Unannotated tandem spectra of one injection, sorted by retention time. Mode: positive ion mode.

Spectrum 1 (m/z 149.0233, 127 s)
peaks <- data.frame(mass = c(65.0401, 121.0281, 139.0381, 141.0495),
  h = c(485, 999, 110, 110))

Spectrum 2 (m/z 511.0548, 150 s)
peaks <- data.frame(mass = c(177.0599, 255.0636, 256.0690, 335.0240, 337.0367),
  h = c(43, 999, 190, 413, 42))

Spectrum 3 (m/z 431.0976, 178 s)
peaks <- data.frame(mass = c(123.0434, 159.1176, 163.0396, 181.0875, 237.1482, 238.1518, 255.0655, 256.0692, 257.0824, 258.0874),
  h = c(110, 31, 80, 43, 331, 63, 999, 149, 295, 44))

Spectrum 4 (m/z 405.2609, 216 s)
peaks <- data.frame(mass = c(79.0562, 93.0712, 99.0794, 101.0226, 101.0605, 107.0857, 119.0844, 121.0656, 133.1004, 135.1175, 139.0819, 141.0155, 149.1325, 167.1429, 171.1422, 195.1376, 293.1338, 319.1458, 403.1691, 405.2610),
  h = c(59, 90, 58, 45, 48, 134, 59, 60, 56, 48, 52, 71, 163, 78, 94, 94, 61, 46, 50, 999))

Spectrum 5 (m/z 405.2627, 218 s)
peaks <- data.frame(mass = c(95.0870, 149.1314, 293.1360, 403.2453, 405.2590),
  h = c(62, 231, 62, 55, 999))

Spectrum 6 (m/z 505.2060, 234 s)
peaks <- data.frame(mass = c(85.0295, 95.0118, 133.1023, 141.0160, 145.1019, 147.0439, 173.0616, 187.0771, 213.0901, 214.0931, 233.0979, 251.1081, 253.1934, 293.1533, 294.1565, 311.1653, 312.1653, 329.1736, 330.1750, 331.1786),
  h = c(35, 49, 38, 80, 34, 317, 41, 40, 86, 34, 32, 66, 88, 197, 57, 201, 41, 999, 216, 50))

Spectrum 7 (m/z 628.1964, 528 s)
peaks <- data.frame(mass = c(73.0472, 149.0459, 167.0569, 207.0298, 209.0796, 223.0632, 224.0633, 225.0436, 267.0016, 281.0532, 285.0106, 286.0072, 287.0103, 297.0830, 299.0608, 300.0591, 301.0568, 341.0131, 355.0699, 356.0724, 357.0676, 358.0743, 359.0292, 361.0250, 371.1019, 372.1045, 373.0864, 429.0888),
  h = c(52, 40, 107, 48, 49, 455, 102, 249, 157, 168, 320, 106, 53, 64, 448, 107, 76, 56, 999, 433, 213, 92, 224, 52, 163, 82, 54, 132))

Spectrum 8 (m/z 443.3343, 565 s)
peaks <- data.frame(mass = c(121.0650, 123.0418, 133.0850, 137.0574, 153.0497, 195.0951, 197.0778, 209.0733, 255.1253, 441.3258, 443.3354),
  h = c(57, 87, 49, 52, 49, 60, 69, 48, 81, 49, 999))

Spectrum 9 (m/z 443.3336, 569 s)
peaks <- data.frame(mass = c(123.0421, 165.0916, 253.1082, 255.1203, 441.3170, 443.3335),
  h = c(129, 73, 54, 65, 61, 999))

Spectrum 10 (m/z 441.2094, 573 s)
peaks <- data.frame(mass = c(121.0642, 123.0404, 181.0842, 233.1987, 237.1113, 251.1196, 255.1175),
  h = c(547, 999, 668, 437, 653, 622, 477))

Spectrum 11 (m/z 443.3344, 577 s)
peaks <- data.frame(mass = c(121.0660, 181.0809, 239.0925, 315.1784, 443.3346),
  h = c(62, 46, 54, 55, 999))

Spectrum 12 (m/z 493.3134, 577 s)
peaks <- data.frame(mass = c(123.0414, 123.1161, 133.0854, 137.0561, 251.0907, 491.2628, 491.2984, 493.3135),
  h = c(80, 69, 69, 54, 73, 61, 69, 999))

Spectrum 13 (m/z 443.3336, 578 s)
peaks <- data.frame(mass = c(121.0636, 123.0404, 133.0865, 165.0919, 195.1020, 233.1888, 441.2615, 443.3356),
  h = c(60, 41, 47, 56, 55, 58, 46, 999))

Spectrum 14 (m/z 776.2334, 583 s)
peaks <- data.frame(mass = c(73.0478, 149.0446, 167.0556, 223.0636, 224.0661, 225.0426, 266.9986, 281.0508, 285.0108, 286.0092, 297.0852, 299.0629, 300.0618, 301.0589, 341.0161, 355.0698, 356.0714, 357.0667, 358.0692, 359.0290, 360.0295, 371.1015, 372.1023, 373.0931, 429.0888, 430.0909, 431.0879, 445.1175),
  h = c(70, 85, 92, 380, 79, 146, 64, 127, 294, 70, 120, 472, 140, 91, 129, 999, 342, 269, 58, 470, 107, 392, 117, 73, 294, 133, 75, 98))

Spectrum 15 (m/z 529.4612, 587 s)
peaks <- data.frame(mass = c(89.0599, 95.0848, 123.0409, 133.0842, 177.1091, 181.0808, 255.1222, 269.1336, 527.3207, 527.4488, 529.4594),
  h = c(60, 59, 143, 77, 77, 112, 72, 59, 78, 124, 999))

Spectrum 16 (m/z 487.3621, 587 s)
peaks <- data.frame(mass = c(123.1155, 133.0859, 305.1553, 485.3363, 487.3607),
  h = c(46, 52, 44, 43, 999))

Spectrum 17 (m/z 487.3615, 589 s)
peaks <- data.frame(mass = c(123.0797, 133.0862, 137.0596, 195.0979, 297.1293, 485.3776, 487.3619),
  h = c(57, 50, 68, 43, 47, 43, 999))

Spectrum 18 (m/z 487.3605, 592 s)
peaks <- data.frame(mass = c(181.0845, 237.1083, 485.3947, 487.3597),
  h = c(57, 51, 53, 999))

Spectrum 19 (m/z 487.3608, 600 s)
peaks <- data.frame(mass = c(99.0437, 123.0819, 237.1100, 487.3596),
  h = c(46, 47, 41, 999))

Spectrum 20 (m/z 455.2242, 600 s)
peaks <- data.frame(mass = c(113.0588, 135.0760, 179.1091, 195.1004, 209.0806, 261.1254, 267.1243),
  h = c(593, 593, 999, 793, 651, 625, 619))

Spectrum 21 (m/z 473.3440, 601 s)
peaks <- data.frame(mass = c(123.0798, 181.0852, 207.1021, 209.0769, 471.3355, 473.3464),
  h = c(52, 52, 62, 53, 85, 999))

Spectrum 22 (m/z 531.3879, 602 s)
peaks <- data.frame(mass = c(95.0855, 123.0398, 151.0740, 166.0924, 179.0659, 181.0860, 197.0776, 255.1175, 529.3709, 529.4557, 531.3887),
  h = c(53, 120, 64, 60, 60, 58, 90, 101, 66, 114, 999))

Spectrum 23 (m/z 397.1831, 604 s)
peaks <- data.frame(mass = c(89.0582, 121.0624, 123.0801, 133.0888, 177.1121, 209.0778, 271.1569, 338.3414, 395.2023),
  h = c(162, 999, 151, 217, 137, 171, 205, 146, 183))

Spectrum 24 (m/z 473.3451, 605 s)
peaks <- data.frame(mass = c(123.0391, 181.0835, 473.3476),
  h = c(58, 63, 999))

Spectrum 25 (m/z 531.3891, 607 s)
peaks <- data.frame(mass = c(165.0882, 197.0795, 529.4170, 531.3849),
  h = c(70, 67, 61, 999))

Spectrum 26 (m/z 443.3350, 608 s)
peaks <- data.frame(mass = c(109.0637, 121.0633, 123.0408, 133.0872, 135.1174, 137.0570, 165.0903, 195.0990, 197.0728, 233.1930, 237.1065, 253.1002, 255.1209, 271.1544, 277.2165, 315.1783, 443.3356),
  h = c(35, 122, 89, 41, 38, 43, 71, 44, 53, 79, 46, 38, 33, 36, 65, 34, 999))

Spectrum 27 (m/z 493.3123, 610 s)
peaks <- data.frame(mass = c(123.0413, 197.0779, 237.1103, 251.1316, 293.1374, 381.1914, 433.2146, 491.3169, 493.3152),
  h = c(75, 63, 70, 47, 51, 52, 56, 62, 999))

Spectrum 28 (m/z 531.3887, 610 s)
peaks <- data.frame(mass = c(123.0422, 133.0877, 137.0594, 179.0674, 267.1202, 529.2627, 529.3370, 529.3862, 529.4566, 531.3879),
  h = c(59, 46, 46, 62, 52, 59, 48, 65, 71, 999))

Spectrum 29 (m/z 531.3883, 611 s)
peaks <- data.frame(mass = c(97.0635, 101.0668, 123.0416, 133.0854, 181.0869, 475.3345, 529.2526, 529.4003, 529.4619, 531.3863),
  h = c(58, 56, 59, 53, 95, 73, 66, 80, 80, 999))

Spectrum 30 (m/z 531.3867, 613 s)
peaks <- data.frame(mass = c(123.0438, 255.1211, 529.3352, 529.4717, 531.3856),
  h = c(36, 39, 41, 60, 999))

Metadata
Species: Homo sapiens
MS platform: maXis
Treatment: flash freeze
Material: urine
Title: Urine Storage Study 5.16.22
Tags: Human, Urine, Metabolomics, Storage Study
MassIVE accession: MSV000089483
